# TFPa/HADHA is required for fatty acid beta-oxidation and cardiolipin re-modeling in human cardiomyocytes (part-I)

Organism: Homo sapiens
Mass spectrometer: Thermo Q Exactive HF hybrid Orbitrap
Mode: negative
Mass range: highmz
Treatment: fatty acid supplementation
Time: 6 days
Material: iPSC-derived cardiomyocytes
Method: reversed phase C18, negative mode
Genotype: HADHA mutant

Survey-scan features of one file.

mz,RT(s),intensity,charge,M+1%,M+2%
1506.0796,271,2.2e4,-,-,-
1863.2238,271,2.1e4,-,-,-
1886.2215,271,2.1e4,1,58,-
1708.0157,271,1.7e4,-,-,-
1743.0609,271,4.5e4,-,-,-
1686.0123,271,1.6e4,-,-,-
1745.0805,271,8.8e4,-,-,-
1718.0532,271,7.8e4,-,-,-
1630.0315,271,7.6e4,1,57,-
1621.0452,271,6.8e4,-,-,-
1860.2143,271,4.9e4,1,118,78
1694.0332,271,4.0e4,-,-,-
1741.0454,271,3.9e4,-,-,-
1692.0275,271,3.9e4,-,-,-
1517.0588,271,3.5e4,-,-,-
1767.0630,271,2.7e4,1,119,-
1678.1134,271,2.6e4,-,-,-
1712.0297,271,2.2e4,1,82,-
1394.0577,271,2.2e4,-,-,-
1834.1989,271,2.0e4,-,-,-
1734.0192,271,1.8e4,-,-,-
1571.0248,271,1.8e4,-,-,-
1909.2199,271,1.5e4,1,115,68
1524.0566,272,2.7e4,1,56,-
1882.1967,272,2.7e4,1,91,79
1810.1945,272,1.8e4,1,98,70
1740.0440,272,3.2e4,-,-,-
1728.1128,272,1.9e4,1,67,-
1694.1357,272,1.7e4,-,-,-
1664.1051,272,8.3e4,-,-,-
1543.0737,272,6.9e4,-,-,-
1709.1236,272,2.6e4,1,89,-
1606.0976,272,1.6e4,-,-,-
1653.1040,272,1.5e4,-,-,-
1621.1279,273,2.3e4,-,-,-
1531.0974,273,2.1e4,-,-,-
1632.1155,273,1.8e4,-,-,-
1640.0937,273,7.9e4,-,-,-
1542.0715,273,7.2e4,-,-,-
1564.0570,273,3.5e4,1,82,-
1655.0896,273,2.1e4,1,95,-
1705.0883,273,2.1e4,1,80,96
1628.0891,273,2.0e4,-,-,-
1678.0752,273,1.7e4,1,103,-
1578.0815,273,1.7e4,1,97,-
1597.0414,274,7.5e4,-,-,-
1544.0767,274,4.8e4,-,-,-
1690.0148,274,2.8e4,-,-,-
1668.0273,274,4.9e4,1,100,-
1604.0966,274,1.5e4,-,-,-
1601.0741,274,4.6e4,-,-,-
1621.0277,274,4.2e4,-,-,-
1596.0329,274,7.7e4,-,-,-
1547.0062,274,2.2e4,-,-,-
1681.1022,274,1.9e4,1,102,-
1628.0656,274,1.8e4,-,-,-
1579.1064,274,1.8e4,-,-,-
1545.0748,274,3.1e4,1,24,-
1691.0160,274,2.1e4,-,-,-
1546.0121,274,1.9e4,-,-,-
1642.0076,274,1.7e4,1,87,-
1227.7589,275,5.8e4,1,73,32
1551.0472,275,3.7e4,1,52,-
1524.0281,275,3.4e4,1,86,61
1573.0274,275,2.8e4,-,-,-
1287.7827,275,2.5e4,1,77,38
1633.0794,275,2.3e4,-,-,-
1602.0768,275,2.3e4,1,61,-
1278.8158,275,2.0e4,-,-,-
1629.0449,275,1.7e4,-,-,-
1520.0701,275,1.6e4,-,-,-
1263.7357,275,1.6e4,1,69,55
1606.0243,275,1.5e4,-,-,-
1579.0761,275,1.6e4,-,-,-
1466.0772,275,4.6e4,-,-,-
1277.8125,275,2.4e4,-,-,-
1485.0642,276,2.6e4,1,51,-
1611.1246,276,1.9e4,1,108,-
1561.0889,276,1.2e5,1,88,50
1543.1503,276,1.1e5,1,82,50
1439.0611,276,9.7e4,-,-,-
1463.0804,276,8.1e4,-,-,-
1537.0906,276,7.3e4,1,80,-
1588.1200,276,6.7e4,1,82,-
1559.1007,276,4.9e4,1,82,-
1558.1083,276,3.1e4,-,-,-
1631.1284,276,1.7e4,-,-,-
1888.8835,276,1.7e4,-,-,-
1670.1293,276,1.7e4,1,97,-
1462.0955,276,1.5e4,-,-,-
1529.1337,276,7.8e4,1,79,36
1469.1517,276,6.7e4,1,33,-
1601.1368,276,6.0e4,1,54,23
1574.1347,276,5.7e4,1,72,-
1486.1329,276,5.5e4,1,85,55
1523.1161,276,5.5e4,1,106,88
1550.1410,276,4.8e4,-,-,-
1500.1182,276,2.9e4,1,108,102
1555.1378,276,2.5e4,-,-,-
1628.1527,276,2.4e4,1,80,-
